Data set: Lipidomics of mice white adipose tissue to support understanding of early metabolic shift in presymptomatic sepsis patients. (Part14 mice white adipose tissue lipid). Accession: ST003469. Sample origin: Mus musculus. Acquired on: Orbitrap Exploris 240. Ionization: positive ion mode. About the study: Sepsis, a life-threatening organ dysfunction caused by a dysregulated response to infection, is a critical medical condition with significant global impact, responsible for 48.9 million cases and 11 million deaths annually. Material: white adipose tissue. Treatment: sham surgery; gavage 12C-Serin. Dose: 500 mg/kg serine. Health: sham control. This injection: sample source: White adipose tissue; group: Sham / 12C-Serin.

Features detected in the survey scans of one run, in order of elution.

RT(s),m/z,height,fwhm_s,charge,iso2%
190,741.582,9.7e5,4,1,18
190,741.092,8.9e5,3,-,-
190,1121.867,8.1e5,3,1,26
190,785.599,6.9e5,4,1,36
190,853.539,5.4e5,5,1,-
190,763.053,4.9e5,3,-,-
190,376.342,4.7e5,3,1,-
190,816.575,4.1e5,7,1,-
190,854.488,3.5e5,5,1,-
190,984.210,3.3e5,3,-,-
190,825.534,2.9e5,4,-,-
190,1090.739,2.9e5,5,1,-
190,460.259,2.7e5,3,-,-
190,876.799,2.6e5,7,-,-
190,900.800,2.5e5,6,1,-
190,725.610,2.5e5,4,-,-
190,872.769,2.1e5,7,1,-
190,890.466,2.0e5,4,-,-
190,869.563,2.0e5,5,-,-
190,898.785,2.0e5,5,1,-
190,461.241,1.8e5,4,-,-
190,902.815,1.7e5,7,-,-
190,707.602,1.7e5,4,-,-
190,1052.791,1.7e5,3,-,-
190,1127.884,1.7e5,3,-,-
190,806.512,1.6e5,3,-,-
190,1167.785,1.5e5,4,-,-
190,634.541,1.5e5,7,-,-
190,697.492,1.5e5,3,-,-
190,610.541,1.5e5,9,-,-
190,768.539,1.5e5,3,-,-
190,744.454,1.3e5,16,-,-
190,382.316,1.2e5,20,-,-
190,1023.848,1.2e5,3,-,-
190,251.047,1.2e5,16,-,-
190,415.212,1.2e5,13,-,-
191,762.569,9.6e5,5,-,-
191,371.240,7.4e5,7,1,-
191,694.483,6.9e5,5,1,13
191,427.290,5.6e5,5,1,-
191,768.578,5.5e5,5,-,-
191,760.648,5.2e5,6,1,-
191,1037.827,5.2e5,4,1,29
191,360.363,5.0e5,51,-,-
191,785.548,3.9e5,5,1,-
191,503.328,3.5e5,3,-,-
191,765.609,3.3e5,5,1,-
191,679.519,2.8e5,4,-,-
191,849.517,2.4e5,5,-,-
191,805.567,2.2e5,4,-,-
191,1074.772,2.2e5,5,1,-
191,267.268,1.8e5,4,-,-
191,593.944,1.4e5,5,-,-
191,861.532,1.3e5,3,-,-
191,759.650,1.2e5,5,-,-
192,690.140,2.8e5,4,1,44
192,665.530,2.3e5,5,1,-
192,718.501,2.1e5,7,1,-
192,572.400,1.7e5,7,-,-
192,587.368,1.7e5,13,-,-
192,458.232,1.5e5,6,-,-
192,426.343,1.5e5,36,-,-
192,467.373,1.4e5,5,-,-
192,643.485,1.3e5,15,-,-
192,511.257,6.8e5,7,-,-
192,814.559,4.4e5,4,1,-
192,566.442,4.2e5,7,1,-
192,423.326,3.6e5,3,1,-
192,610.490,1.5e5,3,-,-
192,1034.678,1.5e5,16,1,-
192,463.319,1.5e5,3,-,-
192,704.514,1.3e5,11,-,-
193,528.428,6.0e5,4,1,-
193,788.543,4.5e5,3,-,-
193,396.232,3.3e5,6,1,-
193,336.326,2.6e5,3,-,-
193,210.110,2.2e5,8,-,-
193,1006.719,1.9e5,11,1,37
193,572.436,1.5e5,34,-,-
193,644.494,1.3e5,18,-,-
193,1020.698,1.2e5,11,-,-
193,597.116,1.2e5,5,-,-
194,798.699,1.3e6,4,1,12
194,770.668,1.0e6,3,1,-
194,533.382,6.1e5,7,1,-
194,593.157,3.6e5,5,1,-
194,784.683,3.3e5,3,1,-
194,783.659,3.0e5,3,-,-
194,797.702,2.7e5,8,-,-
194,769.672,2.2e5,4,-,-
194,542.185,1.4e5,3,-,-
194,242.121,1.4e5,44,-,-
194,716.401,1.2e5,9,1,-
194,936.568,1.2e5,17,-,-
194,449.115,3.7e5,3,1,-
194,564.251,2.4e5,4,-,-
194,710.394,1.7e5,4,1,-
194,571.428,1.7e5,7,2,-
194,540.447,1.6e5,37,-,-
194,556.460,1.4e5,3,-,-
194,402.358,1.4e5,20,-,-
194,772.466,1.4e5,4,-,-
194,660.488,1.3e5,42,-,-
194,549.355,1.3e5,6,-,-
195,550.235,9.1e5,4,1,35
195,429.089,8.0e5,4,1,37
195,658.203,4.8e5,3,1,-
195,505.177,4.4e5,3,1,-
195,632.169,2.5e5,3,-,-
195,686.236,2.2e5,3,-,-
195,379.282,2.0e5,3,-,-
195,804.490,1.7e5,44,-,-
195,636.129,1.3e5,3,-,-
195,643.151,1.3e5,7,-,-
196,630.171,3.7e5,3,-,-
196,526.431,2.6e5,44,1,-
196,549.416,1.7e5,6,2,-
196,682.179,1.5e5,9,-,-
196,834.737,1.4e5,3,-,-
196,391.285,3.5e5,5,1,-
196,464.374,2.7e5,4,1,-
196,496.421,2.5e5,44,-,-
196,413.267,2.2e5,3,1,-
196,537.148,1.7e5,5,-,-
196,662.832,1.7e5,5,-,-
196,436.342,1.6e5,3,-,-
196,658.511,1.5e5,36,-,-
196,955.708,1.4e5,5,-,-
196,520.333,1.3e5,43,-,-
197,582.207,6.9e5,3,1,28
197,447.099,4.9e5,4,1,26
197,596.223,3.9e5,4,1,34
197,575.105,2.9e5,4,1,41
197,559.131,2.6e5,3,1,34
197,512.448,2.2e5,3,-,-
197,415.038,1.6e5,4,1,-
197,971.852,1.3e5,3,-,-
197,225.132,1.2e5,9,-,-
198,503.108,4.3e5,5,1,38
198,656.226,4.0e5,5,1,39
198,524.130,3.2e5,4,-,-
198,778.209,2.8e5,3,1,71
198,507.103,2.6e5,4,-,-
198,525.130,2.1e5,3,-,-
198,600.468,1.7e5,30,-,-
198,226.159,1.5e5,27,-,-
198,521.117,4.7e5,3,1,31
198,611.167,4.3e5,4,-,-
198,568.192,2.8e5,4,1,45
198,482.405,2.7e5,46,-,-
198,438.379,2.4e5,44,-,-
198,527.403,1.5e5,5,2,-
198,632.193,1.2e5,6,-,-
199,800.532,1.2e5,3,-,-
200,522.436,1.2e5,3,-,-
200,666.465,1.2e5,3,1,-
201,416.374,1.4e6,4,1,-
201,409.272,8.2e5,4,1,5
201,430.389,6.7e5,4,1,-
201,241.180,3.1e5,4,-,-
201,388.342,2.4e5,3,-,-
201,263.237,2.3e5,4,-,-
201,295.263,2.0e5,4,-,-
201,529.345,1.3e5,3,-,-
202,602.433,1.5e5,3,1,-
203,588.447,1.1e6,3,1,6
203,593.403,7.0e5,3,1,-
203,609.378,1.5e5,5,-,-
204,644.511,8.1e5,3,1,-
204,616.480,2.3e5,3,-,-
204,452.446,1.1e6,5,1,5
205,778.211,1.6e5,4,1,75
205,350.892,1.3e5,29,-,-
206,340.284,3.6e5,4,2,-
206,679.562,2.4e5,3,1,-
207,297.082,6.6e5,5,-,-
207,355.070,4.4e5,4,1,15
207,759.566,3.1e5,4,1,28
207,298.082,1.3e5,5,-,-
208,656.226,5.3e5,4,1,-
208,593.158,4.6e5,3,1,25
208,431.068,4.3e5,3,1,22
208,299.062,3.1e5,5,1,16
208,611.166,1.8e5,5,-,-
208,684.258,1.6e5,3,1,-
208,649.124,1.5e5,3,1,-
208,429.089,1.5e5,4,-,-
208,612.165,1.2e5,5,-,-
208,633.148,1.2e5,3,-,-
208,538.145,8.6e5,4,1,34
208,521.118,3.8e5,4,1,29
209,658.203,5.3e5,4,1,45
209,595.134,3.9e5,4,1,45
209,672.218,2.6e5,4,1,41
209,635.128,2.1e5,4,1,49
209,651.102,1.8e5,3,1,58
210,788.551,6.9e5,3,1,11
210,844.614,4.6e5,3,1,15
210,793.507,3.9e5,3,1,-
210,694.400,2.6e5,3,1,-
210,816.583,1.3e5,4,-,-
210,338.342,1.3e5,7,-,-
211,512.467,4.3e5,4,1,-
212,558.405,3.7e5,3,1,-
212,485.318,1.7e5,3,1,-
214,584.451,4.3e5,4,1,-
214,518.376,4.3e5,3,-,-
215,473.318,1.1e6,3,1,6
215,532.392,2.0e5,3,-,-
215,574.435,1.4e5,5,1,-
215,490.344,1.4e5,3,-,-
216,566.176,1.1e6,4,1,35
216,299.062,6.5e5,5,-,-
216,580.192,4.4e5,3,1,31
216,559.074,2.4e5,3,-,-
216,503.107,2.1e5,4,1,-
216,281.052,1.6e5,6,-,-
216,560.075,1.5e5,3,1,-
216,300.061,1.3e5,5,-,-
216,225.043,1.2e5,5,-,-
216,988.656,2.8e5,3,1,-
216,1044.718,1.4e5,3,1,-
218,355.070,3.7e5,4,-,-
218,478.178,3.2e5,4,1,26
221,562.402,8.0e5,4,1,-
221,489.313,3.2e5,5,1,-
222,534.371,1.5e5,3,-,-
222,502.344,4.4e5,3,1,-
222,602.448,1.2e5,7,-,-
223,481.284,1.0e6,3,-,-
223,560.423,7.4e5,3,1,-
223,497.258,5.3e5,3,1,-
223,546.407,5.2e5,3,1,-
223,403.240,1.9e5,3,-,-
223,517.356,1.4e5,3,-,-
223,739.887,1.3e5,19,-,-
223,788.479,1.2e5,7,-,-
226,463.130,1.4e6,5,-,-
226,717.230,1.0e6,4,-,-
226,718.229,9.0e5,5,-,-
226,227.449,8.7e5,4,-,-
226,746.223,8.1e5,5,-,-
226,743.240,8.0e5,4,-,-
226,464.131,7.1e5,3,-,-
226,519.139,6.7e5,5,-,-
227,729.225,1.4e6,5,-,-
227,359.028,1.2e6,3,-,-
227,716.229,1.2e6,5,-,-
227,225.043,9.3e5,5,-,-
227,759.569,5.9e5,6,-,-
227,268.978,5.4e5,5,-,-
227,389.397,4.6e5,44,-,-
229,656.226,6.6e5,4,-,-
229,521.118,4.1e5,3,1,-
229,368.425,3.9e5,57,-,-
229,671.242,3.1e5,3,-,-
229,304.300,1.9e5,57,-,-
229,388.254,2.0e5,56,-,-
229,222.113,1.8e5,57,-,-
230,772.549,2.9e5,4,1,-
230,239.149,1.8e5,56,-,-
230,484.384,1.7e5,55,-,-
230,615.456,1.3e5,6,-,-
230,533.280,1.3e5,9,-,-
230,760.463,1.2e5,55,-,-
231,344.228,1.7e5,56,-,-
231,242.121,1.5e5,55,-,-
231,544.391,3.2e5,5,1,-
231,818.589,1.7e5,15,1,-
231,800.580,1.5e5,6,1,-
232,499.334,7.4e5,7,1,-
232,558.405,1.8e5,3,-,-
232,566.442,1.4e5,4,-,-
233,354.409,1.1e6,5,1,4
233,502.498,1.5e5,3,-,-
235,816.574,1.9e5,9,-,-
235,798.561,1.3e5,7,1,-
236,774.564,2.3e5,5,1,24
237,675.677,9.1e5,3,1,13
237,560.423,3.1e5,4,1,-
237,360.324,3.1e5,4,1,-
237,487.333,1.9e5,4,1,-
240,483.407,4.5e5,4,1,-
240,472.240,2.0e5,4,1,42
241,409.310,1.3e6,5,-,-
241,448.274,4.9e5,5,1,-
241,468.371,3.0e5,4,1,-
243,800.580,1.8e5,6,1,-
243,419.316,1.2e5,21,-,-
243,822.147,2.6e5,5,1,74
243,439.274,2.5e5,5,1,-
243,706.193,2.1e5,3,1,-
243,709.148,1.5e5,5,1,57
243,553.408,1.4e5,3,-,-
243,992.741,1.3e5,9,1,-
243,458.306,1.2e5,3,-,-
244,586.439,1.4e6,5,1,11
244,513.349,9.5e5,3,1,-
244,669.154,4.0e5,4,1,50
244,558.405,3.0e5,4,1,-
244,371.240,2.9e5,5,-,-
244,760.255,2.8e5,4,-,-
244,772.548,2.8e5,5,1,-
244,761.256,2.7e5,4,1,29
244,816.575,2.4e5,5,1,-
244,572.421,2.4e5,3,1,-
244,236.168,2.0e5,5,-,-
244,746.236,1.7e5,4,1,51
245,732.222,4.4e5,4,1,51
246,481.874,1.4e5,4,2,-
246,538.182,1.4e5,5,1,-
247,398.399,3.0e5,4,1,-
247,852.230,2.4e5,5,1,69
247,460.364,1.4e5,5,1,-
248,730.245,4.0e5,5,1,43
249,595.136,4.5e5,3,1,39
249,706.211,2.9e5,5,1,-
249,297.279,2.4e5,5,1,-
249,505.086,1.8e5,5,1,-
249,723.143,1.6e5,4,1,38
249,471.299,1.4e5,4,-,-
249,707.170,1.3e5,4,1,-
249,685.186,1.2e5,4,-,-
249,312.326,8.1e5,4,1,-
249,220.935,1.3e5,55,-,-
249,520.333,1.3e5,55,-,-
250,299.062,2.9e5,6,1,19
250,438.379,2.1e5,56,-,-
250,704.515,1.4e5,3,-,-
250,797.929,1.2e5,24,-,-
251,1006.767,1.1e6,5,1,23
251,638.271,3.2e5,4,1,45
251,503.107,3.2e5,4,1,28
251,617.153,1.9e5,4,1,47
251,779.249,1.8e5,4,-,-
251,593.158,1.4e5,5,-,-
251,817.276,1.4e5,7,-,-
251,798.562,1.2e5,7,1,-
251,624.254,1.3e6,4,1,31
251,336.260,4.9e5,5,3,-
251,778.583,1.6e5,7,1,-
251,220.089,1.4e5,35,-,-
251,572.436,1.3e5,36,-,-
251,424.363,1.2e5,55,-,-
252,955.570,1.3e5,5,1,-
253,934.640,2.3e5,4,1,-
253,822.146,2.0e5,5,-,-
253,823.148,1.7e5,4,1,-
253,642.210,4.1e5,3,1,37
253,538.447,2.6e5,5,1,-
255,801.551,1.7e5,5,1,-
255,586.438,1.4e5,5,1,-
257,730.245,3.3e5,5,1,54
257,758.276,1.8e5,3,-,-
257,685.186,1.6e5,4,-,-
257,759.278,1.4e5,4,1,34
257,686.184,1.3e5,5,-,-
261,326.342,1.7e5,5,-,-
262,780.191,1.7e5,10,-,-
263,595.137,1.4e5,6,1,31
263,670.468,9.2e5,4,1,11
263,698.499,3.4e5,4,1,-
263,712.515,2.2e5,5,1,-
264,503.887,1.3e6,5,2,-
264,792.211,4.3e5,7,1,25
264,1006.768,4.2e5,5,1,20
264,822.147,2.8e5,5,1,66
264,574.439,1.7e5,5,1,-
265,714.250,1.2e5,5,1,55
265,728.143,1.2e5,7,-,-
265,783.110,2.6e5,7,1,77
265,804.227,2.5e5,7,1,69
265,727.143,1.6e5,7,-,-
266,790.212,8.0e5,7,1,-
266,730.245,1.9e5,9,-,-
266,852.233,1.2e5,8,1,-
267,496.473,3.7e5,5,1,-
267,667.177,2.9e5,7,1,48
267,758.275,1.3e5,5,1,43
267,781.192,1.3e5,10,1,40
269,422.399,1.3e6,5,1,6
269,445.120,5.5e5,9,1,26
269,354.300,1.6e5,5,2,-
269,371.101,1.4e6,5,1,17
269,972.164,1.5e5,5,1,104
270,580.228,4.8e5,4,1,29
271,423.326,1.1e6,5,-,-
271,446.315,3.6e5,5,1,-
271,205.122,2.4e5,5,-,-
271,482.387,1.2e5,3,-,-
272,806.508,2.3e5,5,1,-
272,219.174,2.3e5,4,-,-
273,857.615,1.3e6,5,1,17
273,842.579,3.3e5,5,-,-
273,828.566,3.1e5,5,-,-
273,827.567,2.7e5,4,-,-
273,815.568,2.1e5,5,1,-
273,823.604,6.3e5,5,1,17
274,412.306,3.7e5,5,2,-
275,595.137,1.0e6,5,1,48
